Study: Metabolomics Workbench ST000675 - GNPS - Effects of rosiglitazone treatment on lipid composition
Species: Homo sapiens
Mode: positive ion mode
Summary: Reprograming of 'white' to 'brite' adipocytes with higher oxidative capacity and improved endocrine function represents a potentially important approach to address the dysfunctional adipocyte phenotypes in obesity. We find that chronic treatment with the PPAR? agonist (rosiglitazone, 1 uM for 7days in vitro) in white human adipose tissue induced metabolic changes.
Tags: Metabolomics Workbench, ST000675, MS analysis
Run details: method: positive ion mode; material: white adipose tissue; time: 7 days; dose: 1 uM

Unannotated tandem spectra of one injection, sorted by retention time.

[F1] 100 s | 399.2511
m/z | Relative
:-: | :-:
59.0619 | 20
101.0983 | 22
133.0724 | 8
199.0722 | 76
256.9607 | 29
299.1649 | 92
338.9673 | 100
338.9922 | 14
339.0059 | 7
354.3134 | 21

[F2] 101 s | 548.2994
m/z | Relative
:-: | :-:
119.0450 | 2
119.0866 | 11
249.1148 | 10
503.2402 | 55
548.3006 | 100

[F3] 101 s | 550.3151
m/z | Relative
:-: | :-:
119.0836 | 29
129.0540 | 6
133.0647 | 12
135.0842 | 5
184.0740 | 43
237.1689 | 36
309.1376 | 19
383.9071 | 7
533.2856 | 100
550.3141 | 75

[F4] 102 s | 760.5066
m/z | Relative
:-: | :-:
133.0861 | 4
309.2781 | 35
532.3325 | 6
743.4755 | 20
751.9785 | 34
752.0050 | 4
752.0247 | 7
760.4967 | 100

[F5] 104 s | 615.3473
m/z | Relative
:-: | :-:
59.0658 | 38
416.2477 | 100
416.2650 | 100
533.3416 | 68
553.0562 | 92
554.1422 | 46

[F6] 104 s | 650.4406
m/z | Relative
:-: | :-:
133.0855 | 3
137.0587 | 4
177.1160 | 5
181.0255 | 5
309.2834 | 41
633.4225 | 50
641.9206 | 60
650.4423 | 100

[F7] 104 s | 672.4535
m/z | Relative
:-: | :-:
133.0908 | 3
309.2763 | 19
612.2792 | 27
663.9365 | 28
672.4459 | 100

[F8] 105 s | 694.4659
m/z | Relative
:-: | :-:
89.0635 | 14
239.1439 | 6
309.2799 | 58
579.5339 | 100
634.2318 | 14
677.4385 | 20
685.9579 | 34
694.4655 | 61

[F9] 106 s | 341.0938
m/z | Relative
:-: | :-:
152.0590 | 9
165.0676 | 11
214.9530 | 4
341.0963 | 100

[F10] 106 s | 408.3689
m/z | Relative
:-: | :-:
149.0220 | 16
167.0346 | 9
195.1253 | 30
251.0385 | 6
283.0582 | 2
319.1980 | 12
326.2134 | 9
350.2020 | 7
391.2838 | 7
408.3651 | 100

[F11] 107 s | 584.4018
m/z | Relative
:-: | :-:
199.0918 | 4
303.2391 | 6
309.2776 | 44
436.2291 | 12
497.2707 | 5
497.2946 | 7
502.1908 | 5
567.3836 | 27
575.8930 | 62
584.3997 | 100

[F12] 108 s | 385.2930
m/z | Relative
:-: | :-:
195.1053 | 6
273.0249 | 14
319.1956 | 4
325.2127 | 100
385.2885 | 79

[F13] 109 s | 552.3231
m/z | Relative
:-: | :-:
88.1131 | 12
88.1231 | 4
119.0896 | 5
299.1255 | 8
445.0071 | 3
492.1426 | 10
492.1665 | 35
552.3159 | 100

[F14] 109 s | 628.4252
m/z | Relative
:-: | :-:
309.2770 | 5
309.2994 | 14
325.2099 | 10
326.2046 | 15
326.2210 | 22
619.8978 | 20
619.9207 | 47
628.4304 | 100

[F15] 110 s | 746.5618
m/z | Relative
:-: | :-:
133.0865 | 6
459.2815 | 3
547.3151 | 5
547.3386 | 18
729.5301 | 2
746.5635 | 100

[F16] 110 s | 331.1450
m/z | Relative
:-: | :-:
98.9843 | 12
205.0983 | 17
220.1237 | 94
223.1456 | 7
235.1474 | 100
253.0008 | 11
254.9943 | 7
313.1352 | 8
314.1448 | 11
331.1404 | 30

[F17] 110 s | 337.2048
m/z | Relative
:-: | :-:
112.9878 | 6
122.9757 | 7
124.9918 | 8
156.9775 | 10
170.9909 | 19
185.0106 | 11
211.0294 | 7
225.0441 | 7
239.0626 | 7
319.1957 | 100

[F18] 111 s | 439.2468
m/z | Relative
:-: | :-:
135.0804 | 13
161.1346 | 5
199.1165 | 7
207.1012 | 7
263.1328 | 9
305.1743 | 7
319.1955 | 100
320.1989 | 9
379.2213 | 20
439.2527 | 77

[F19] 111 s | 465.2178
m/z | Relative
:-: | :-:
119.0851 | 21
197.0792 | 10
220.1268 | 52
235.1468 | 100
237.1647 | 45
281.1064 | 13
299.1245 | 14
313.1419 | 11
331.1471 | 58
465.2151 | 47

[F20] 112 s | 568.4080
m/z | Relative
:-: | :-:
184.0730 | 12
492.3423 | 7
510.3562 | 100
568.4113 | 13

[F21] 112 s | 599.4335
m/z | Relative
:-: | :-:
219.1682 | 4
319.1937 | 100
526.2866 | 8

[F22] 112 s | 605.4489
m/z | Relative
:-: | :-:
325.2113 | 100
605.4456 | 48

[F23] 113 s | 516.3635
m/z | Relative
:-: | :-:
327.2809 | 5
413.2556 | 5
457.2874 | 70
481.0764 | 6
516.3629 | 100

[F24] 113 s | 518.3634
m/z | Relative
:-: | :-:
119.0905 | 16
265.2454 | 34
309.2782 | 72
417.1316 | 18
436.1805 | 12
501.2663 | 27
501.3295 | 100
509.8297 | 20
509.8791 | 27

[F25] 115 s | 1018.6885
m/z | Relative
:-: | :-:
309.2772 | 13
1001.6580 | 81
1018.6849 | 100

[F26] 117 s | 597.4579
m/z | Relative
:-: | :-:
184.0741 | 13
492.3454 | 7
510.3582 | 100

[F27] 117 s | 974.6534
m/z | Relative
:-: | :-:
309.2776 | 13
957.6368 | 85
974.6628 | 100

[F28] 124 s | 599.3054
m/z | Relative
:-: | :-:
69.0465 | 8
111.0970 | 13
119.0870 | 17
219.1740 | 9
263.1359 | 6
307.1189 | 10
397.2045 | 13
531.2743 | 55
582.2596 | 11
599.3066 | 100

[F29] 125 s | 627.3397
m/z | Relative
:-: | :-:
97.0771 | 30
523.1503 | 4
566.9778 | 15
610.2212 | 8
627.3388 | 100

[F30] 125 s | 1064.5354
m/z | Relative
:-: | :-:
531.2725 | 14
576.3257 | 100
1064.5294 | 11

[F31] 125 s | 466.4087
m/z | Relative
:-: | :-:
239.1510 | 33
393.1017 | 8
449.1512 | 6
466.4134 | 100

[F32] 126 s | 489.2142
m/z | Relative
:-: | :-:
147.0205 | 18
175.0173 | 5
241.0572 | 5
321.0309 | 42
377.0918 | 100
433.1546 | 65
489.2136 | 80

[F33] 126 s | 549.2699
m/z | Relative
:-: | :-:
119.0863 | 27
120.0891 | 11
133.0659 | 6
263.1277 | 7
264.1321 | 6
398.2066 | 9
412.1851 | 4
532.2774 | 100

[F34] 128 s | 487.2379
m/z | Relative
:-: | :-:
217.0985 | 100
235.1073 | 88
281.0706 | 35
427.2130 | 44

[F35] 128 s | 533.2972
m/z | Relative
:-: | :-:
117.0648 | 12
119.0859 | 100
120.0911 | 63
133.0676 | 16
244.1127 | 8
265.1335 | 8
279.1247 | 6
399.2042 | 7
413.1711 | 5
474.2561 | 53

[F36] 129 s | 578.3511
m/z | Relative
:-: | :-:
119.0872 | 37
120.0887 | 17
133.0640 | 7
263.1257 | 12
264.1281 | 9
399.2053 | 12
518.2694 | 4
532.2725 | 16
533.2790 | 100

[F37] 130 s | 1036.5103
m/z | Relative
:-: | :-:
531.2676 | 100
531.2870 | 68
531.3300 | 10
548.2974 | 58
1036.4993 | 77

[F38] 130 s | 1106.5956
m/z | Relative
:-: | :-:
531.2821 | 23
576.3297 | 100

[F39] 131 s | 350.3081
m/z | Relative
:-: | :-:
89.0614 | 21
133.0865 | 6
151.0967 | 100
333.3024 | 42

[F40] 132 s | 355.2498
m/z | Relative
:-: | :-:
295.1943 | 100

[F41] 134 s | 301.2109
m/z | Relative
:-: | :-:
171.1188 | 4
180.9787 | 14
241.0361 | 6
301.2139 | 100

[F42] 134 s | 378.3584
m/z | Relative
:-: | :-:
88.1120 | 11
100.1203 | 7
151.1035 | 12
256.9597 | 18
257.9708 | 22
279.0905 | 18
295.1222 | 17
319.1992 | 13
361.3145 | 19
378.3599 | 100

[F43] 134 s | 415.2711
m/z | Relative
:-: | :-:
119.0864 | 16
295.1947 | 100
313.2035 | 5
355.2141 | 17
415.2770 | 9

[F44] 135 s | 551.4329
m/z | Relative
:-: | :-:
119.0845 | 31
120.0894 | 14
133.0618 | 5
238.1667 | 6
279.1209 | 7
280.1259 | 6
295.1941 | 14
387.1311 | 5
414.2081 | 5
534.2891 | 100

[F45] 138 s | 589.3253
m/z | Relative
:-: | :-:
59.0641 | 10
485.1743 | 1
589.3262 | 100

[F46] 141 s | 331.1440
m/z | Relative
:-: | :-:
91.0584 | 16
98.9788 | 10
98.9885 | 20
176.9877 | 34
205.0943 | 12
208.1211 | 12
220.1273 | 100
235.1454 | 69
251.1403 | 13
331.1405 | 36

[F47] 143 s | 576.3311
m/z | Relative
:-: | :-:
119.0856 | 25
133.0657 | 8
263.1221 | 11
279.1200 | 4
307.1180 | 8
397.2010 | 9
531.2699 | 78
576.3314 | 100

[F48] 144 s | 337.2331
m/z | Relative
:-: | :-:
59.0645 | 8
84.0840 | 5
98.1040 | 4
128.0588 | 6
194.0876 | 4
254.1468 | 8
279.0757 | 7
333.1534 | 10
335.1736 | 10
337.2310 | 100

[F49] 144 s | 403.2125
m/z | Relative
:-: | :-:
321.2100 | 30
343.1950 | 18
403.2116 | 100

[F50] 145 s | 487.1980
m/z | Relative
:-: | :-:
219.0560 | 100
353.1284 | 85

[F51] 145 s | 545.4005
m/z | Relative
:-: | :-:
119.0883 | 3
485.1087 | 21
485.2367 | 18
487.1916 | 9
528.3495 | 9
545.3948 | 100

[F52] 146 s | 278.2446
m/z | Relative
:-: | :-:
98.9765 | 26
99.9764 | 3
107.0720 | 5
158.0140 | 58
218.0402 | 8
218.0708 | 3
222.1203 | 3
278.2468 | 100

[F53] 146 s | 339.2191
m/z | Relative
:-: | :-:
84.0835 | 7
98.9809 | 5
158.9958 | 10
185.0043 | 7
256.1624 | 4
321.2071 | 100

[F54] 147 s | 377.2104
m/z | Relative
:-: | :-:
98.9757 | 6
256.9657 | 42
262.0750 | 5
274.9783 | 7
336.1851 | 100
377.2099 | 21

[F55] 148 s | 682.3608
m/z | Relative
:-: | :-:
525.1766 | 3
581.2424 | 13
637.3041 | 23
682.3633 | 100

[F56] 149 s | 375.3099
m/z | Relative
:-: | :-:
357.2985 | 100

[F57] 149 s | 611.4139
m/z | Relative
:-: | :-:
59.0648 | 1
222.0773 | 1
355.0712 | 2
507.1895 | 4
578.1138 | 6
611.4178 | 100

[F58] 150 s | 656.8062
m/z | Relative
:-: | :-:
526.1835 | 5
527.1848 | 9
581.2415 | 8
582.2399 | 8
583.2455 | 36
637.3044 | 23
639.3112 | 100
656.8130 | 6

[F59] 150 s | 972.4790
m/z | Relative
:-: | :-:
581.2411 | 21
637.3043 | 100
654.3295 | 22
972.4791 | 19

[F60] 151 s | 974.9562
m/z | Relative
:-: | :-:
525.1885 | 5
581.2411 | 17
637.3036 | 100
638.3085 | 12
639.3197 | 9
654.3322 | 12
656.3380 | 6
659.2839 | 91
660.2919 | 5
974.9556 | 55

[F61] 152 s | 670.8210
m/z | Relative
:-: | :-:
581.2556 | 4
659.2899 | 100

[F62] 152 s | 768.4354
m/z | Relative
:-: | :-:
86.1009 | 5
132.1152 | 2
132.1379 | 48
659.2870 | 6
660.2912 | 17
768.4321 | 100

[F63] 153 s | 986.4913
m/z | Relative
:-: | :-:
581.2389 | 11
637.3041 | 89
654.3328 | 27
659.2849 | 10
660.2864 | 5
682.3620 | 100
986.4948 | 69

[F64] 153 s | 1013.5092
m/z | Relative
:-: | :-:
376.3170 | 15
377.3019 | 10
581.2420 | 20
637.3044 | 100
638.3153 | 19
659.2707 | 16
736.4168 | 67
893.2933 | 10
974.9084 | 54
1013.5140 | 26

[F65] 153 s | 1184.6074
m/z | Relative
:-: | :-:
397.2014 | 5
531.2746 | 100
548.2999 | 12
637.3092 | 4
1184.5948 | 45

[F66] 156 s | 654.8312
m/z | Relative
:-: | :-:
337.0230 | 5
393.0861 | 5
525.1796 | 16
581.2413 | 56
582.2457 | 5
637.3030 | 100
638.3090 | 13

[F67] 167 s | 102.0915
m/z | Relative
:-: | :-:
58.0692 | 6
60.0482 | 97
60.0843 | 13
74.0990 | 6
102.0932 | 100

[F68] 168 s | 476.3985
m/z | Relative
:-: | :-:
177.1013 | 7
299.2568 | 6
308.1184 | 9
364.1696 | 11
393.2191 | 10
400.3334 | 100
418.3420 | 48
441.3303 | 5
459.2915 | 7
476.3977 | 59

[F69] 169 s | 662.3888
m/z | Relative
:-: | :-:
88.1129 | 16
132.1342 | 1
132.1436 | 2
602.2156 | 4
662.3939 | 100

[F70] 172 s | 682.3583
m/z | Relative
:-: | :-:
144.1132 | 2
581.2402 | 12
622.0964 | 6
637.2686 | 2
637.2955 | 18
682.3582 | 100

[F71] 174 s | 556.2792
m/z | Relative
:-: | :-:
159.0784 | 19
225.0646 | 14
355.0703 | 20
356.0744 | 14
357.0691 | 35
371.1010 | 13
372.1032 | 16
373.1011 | 40
539.2562 | 100
556.2805 | 11

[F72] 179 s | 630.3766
m/z | Relative
:-: | :-:
100.1141 | 20
119.0846 | 10
263.1258 | 5
307.1155 | 3
397.2041 | 8
411.1764 | 4
531.2733 | 58
630.3795 | 100

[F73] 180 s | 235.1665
m/z | Relative
:-: | :-:
57.0770 | 4
98.9751 | 8
179.1097 | 20
235.1667 | 100

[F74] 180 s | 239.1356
m/z | Relative
:-: | :-:
105.0330 | 31
127.0499 | 23
163.0784 | 37
197.0861 | 100

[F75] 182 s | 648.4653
m/z | Relative
:-: | :-:
239.1418 | 13
604.2291 | 25
631.4324 | 83
648.4713 | 100

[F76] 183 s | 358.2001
m/z | Relative
:-: | :-:
152.0627 | 8
229.0439 | 7
256.9655 | 18
341.0919 | 100
358.2003 | 20

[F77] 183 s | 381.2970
m/z | Relative
:-: | :-:
84.0834 | 1
216.9477 | 5
260.9611 | 5
323.2152 | 4
364.3125 | 4
381.2939 | 100

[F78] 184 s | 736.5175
m/z | Relative
:-: | :-:
100.1170 | 4
309.2751 | 7
676.5416 | 6
719.4984 | 62
736.5220 | 100

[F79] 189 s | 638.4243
m/z | Relative
:-: | :-:
59.0631 | 20
582.2482 | 25
593.3579 | 6
621.2977 | 9
621.3181 | 9
638.4299 | 100

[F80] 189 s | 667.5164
m/z | Relative
:-: | :-:
309.2095 | 22
323.2228 | 24
341.2248 | 3
383.2401 | 1
383.2597 | 5
607.4954 | 26
667.5151 | 100

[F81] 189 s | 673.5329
m/z | Relative
:-: | :-:
329.2432 | 100
367.2863 | 20
389.2595 | 8
613.5098 | 5
673.5355 | 58

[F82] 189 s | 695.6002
m/z | Relative
:-: | :-:
350.3081 | 5
351.3090 | 100
580.5298 | 10
695.5976 | 30

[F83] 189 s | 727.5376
m/z | Relative
:-: | :-:
309.2110 | 17
323.2251 | 12
383.2419 | 8
443.2641 | 20
607.4910 | 21
667.5176 | 100
727.5273 | 12

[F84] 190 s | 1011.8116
m/z | Relative
:-: | :-:
309.1971 | 4
309.2186 | 7
653.4863 | 4
667.5169 | 81
727.5315 | 10
1011.8031 | 100

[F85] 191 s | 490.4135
m/z | Relative
:-: | :-:
313.2767 | 8
414.3041 | 5
414.3530 | 100
432.3489 | 14
432.3656 | 23

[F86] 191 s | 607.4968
m/z | Relative
:-: | :-:
310.2845 | 15
323.2260 | 100
547.2490 | 29
563.2529 | 5
581.2751 | 9
589.2186 | 7
590.4132 | 9
605.5123 | 5
607.4963 | 69

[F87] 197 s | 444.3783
m/z | Relative
:-: | :-:
59.0641 | 32
279.2049 | 28
299.1579 | 100
315.1753 | 37
324.2245 | 67
361.1471 | 47
389.2130 | 49
399.2471 | 74
409.3050 | 25
409.3195 | 25

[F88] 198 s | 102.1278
m/z | Relative
:-: | :-:
58.0700 | 6
60.0490 | 69
60.0850 | 16
74.0998 | 4
84.0834 | 3
102.1303 | 100

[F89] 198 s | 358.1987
m/z | Relative
:-: | :-:
152.0627 | 4
229.0437 | 12
256.9633 | 10
341.0911 | 100
358.2003 | 14

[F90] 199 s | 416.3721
m/z | Relative
:-: | :-:
88.1151 | 76
119.0815 | 41
281.0512 | 100
339.2895 | 28
356.0654 | 25
381.2104 | 19
381.3014 | 19
381.3286 | 17
399.2539 | 46
416.3754 | 75

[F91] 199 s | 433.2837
m/z | Relative
:-: | :-:
119.0840 | 25
120.0849 | 15
151.0771 | 25
188.1151 | 53
216.1372 | 100
231.1503 | 21
375.2151 | 40
377.1128 | 40
416.2098 | 42
416.2386 | 14

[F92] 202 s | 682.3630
m/z | Relative
:-: | :-:
119.0820 | 5
133.0693 | 1
531.2886 | 6
609.2888 | 6
637.2786 | 8
637.3010 | 5
637.3323 | 3
665.3255 | 5
665.3569 | 17
682.3593 | 100

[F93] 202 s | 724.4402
m/z | Relative
:-: | :-:
88.1136 | 32
662.1483 | 4
724.4493 | 100

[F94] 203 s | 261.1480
m/z | Relative
:-: | :-:
98.9750 | 100
99.9804 | 40
139.0081 | 31
140.0008 | 8
140.9903 | 39
158.9967 | 25
159.0434 | 17

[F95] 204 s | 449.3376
m/z | Relative
:-: | :-:
59.0650 | 49
389.2469 | 16
449.3420 | 100

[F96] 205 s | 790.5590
m/z | Relative
:-: | :-:
184.0730 | 16
772.5456 | 22
790.5505 | 100

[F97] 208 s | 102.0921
m/z | Relative
:-: | :-:
58.0683 | 10
60.0483 | 100
60.0834 | 16
74.0974 | 7
102.0941 | 81

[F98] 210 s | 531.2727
m/z | Relative
:-: | :-:
119.0865 | 49
133.0657 | 20
243.0988 | 6
263.1254 | 5
277.1046 | 2
307.1205 | 11
397.1927 | 4
411.1825 | 8
531.2744 | 100

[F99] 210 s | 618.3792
m/z | Relative
:-: | :-:
88.1138 | 22
531.2708 | 5
574.2156 | 6
618.3768 | 100

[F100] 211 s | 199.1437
m/z | Relative
:-: | :-:
57.9390 | 49
98.9636 | 38
98.9783 | 22
116.9482 | 21
138.9652 | 33
157.0966 | 17
157.9735 | 100
169.0723 | 7
181.0082 | 7
199.1433 | 82

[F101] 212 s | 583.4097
m/z | Relative
:-: | :-:
183.1097 | 6
443.2803 | 5
510.1959 | 11
566.2435 | 100
583.4124 | 83

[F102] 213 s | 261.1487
m/z | Relative
:-: | :-:
98.9759 | 100
99.9795 | 20
139.0008 | 11
140.0014 | 43
141.0092 | 15
158.9946 | 11
159.0342 | 33
160.0024 | 32
160.0346 | 32
201.0585 | 22

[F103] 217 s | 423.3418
m/z | Relative
:-: | :-:
107.0946 | 4
154.9286 | 5
214.9947 | 6
267.1429 | 7
302.9103 | 7
316.9996 | 11
423.3409 | 100

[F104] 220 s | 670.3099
m/z | Relative
:-: | :-:
329.0902 | 6
409.0719 | 5
541.1595 | 24
597.1926 | 8
597.2202 | 25
653.2762 | 100
670.3058 | 10

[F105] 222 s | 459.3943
m/z | Relative
:-: | :-:
59.0654 | 86
69.0461 | 55
459.3899 | 100

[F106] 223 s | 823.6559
m/z | Relative
:-: | :-:
184.0777 | 13
423.3230 | 89
682.4995 | 4
805.5298 | 15
823.6546 | 100

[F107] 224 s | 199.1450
m/z | Relative
:-: | :-:
97.9955 | 5
98.9606 | 26
98.9780 | 32
113.9820 | 10
116.9470 | 8
138.9691 | 8
144.9554 | 8
157.9734 | 100
180.9763 | 21
199.1415 | 37

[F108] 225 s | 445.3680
m/z | Relative
:-: | :-:
147.0194 | 11
165.0898 | 40
205.1205 | 10
324.9552 | 11
341.0121 | 6
399.3217 | 7
403.3456 | 14
417.1757 | 7
427.3555 | 100
445.3643 | 69

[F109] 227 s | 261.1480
m/z | Relative
:-: | :-:
98.9777 | 100
99.9783 | 26
140.0043 | 28
140.9661 | 13
141.0026 | 38
158.9958 | 26
159.0321 | 22
159.9999 | 17
160.0348 | 31
201.0678 | 14

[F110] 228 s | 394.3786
m/z | Relative
:-: | :-:
59.0641 | 33
149.0222 | 100
150.0255 | 36
150.0326 | 38
151.0277 | 86
152.0290 | 47
180.1061 | 24
195.1271 | 41
352.1607 | 44
377.3201 | 45

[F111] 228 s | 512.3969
m/z | Relative
:-: | :-:
88.1133 | 44
177.0873 | 31
379.3583 | 92
452.1438 | 100

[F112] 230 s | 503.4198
m/z | Relative
:-: | :-:
59.0615 | 14
88.1149 | 5
89.1260 | 9
285.2067 | 4
323.2378 | 9
421.2402 | 30
443.2584 | 20
445.3626 | 60
470.2958 | 21
503.4164 | 100

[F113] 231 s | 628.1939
m/z | Relative
:-: | :-:
207.0328 | 8
223.0640 | 23
267.0007 | 26
281.0495 | 27
341.0172 | 21
355.0695 | 96
371.1010 | 100
429.0905 | 19
445.1224 | 29
628.1938 | 69

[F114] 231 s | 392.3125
m/z | Relative
:-: | :-:
149.0237 | 100
150.0273 | 48
167.0330 | 12
168.0360 | 8
262.1581 | 6
279.1596 | 5
280.1642 | 8

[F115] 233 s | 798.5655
m/z | Relative
:-: | :-:
167.0369 | 4
184.0759 | 25
279.1425 | 3
391.2881 | 73
639.4957 | 6
780.5153 | 17
780.5592 | 57
798.5593 | 100

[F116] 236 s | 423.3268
m/z | Relative
:-: | :-:
81.0689 | 11
95.0885 | 8
137.1324 | 10
139.0707 | 11
165.0945 | 38
177.0938 | 10
205.1168 | 33
214.9901 | 18
273.1766 | 9
423.3232 | 100

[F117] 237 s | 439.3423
m/z | Relative
:-: | :-:
214.9678 | 3
274.9792 | 4
404.3073 | 7
439.3378 | 100

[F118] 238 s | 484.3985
m/z | Relative
:-: | :-:
100.1133 | 10
407.3575 | 58
435.3728 | 100
443.3471 | 61
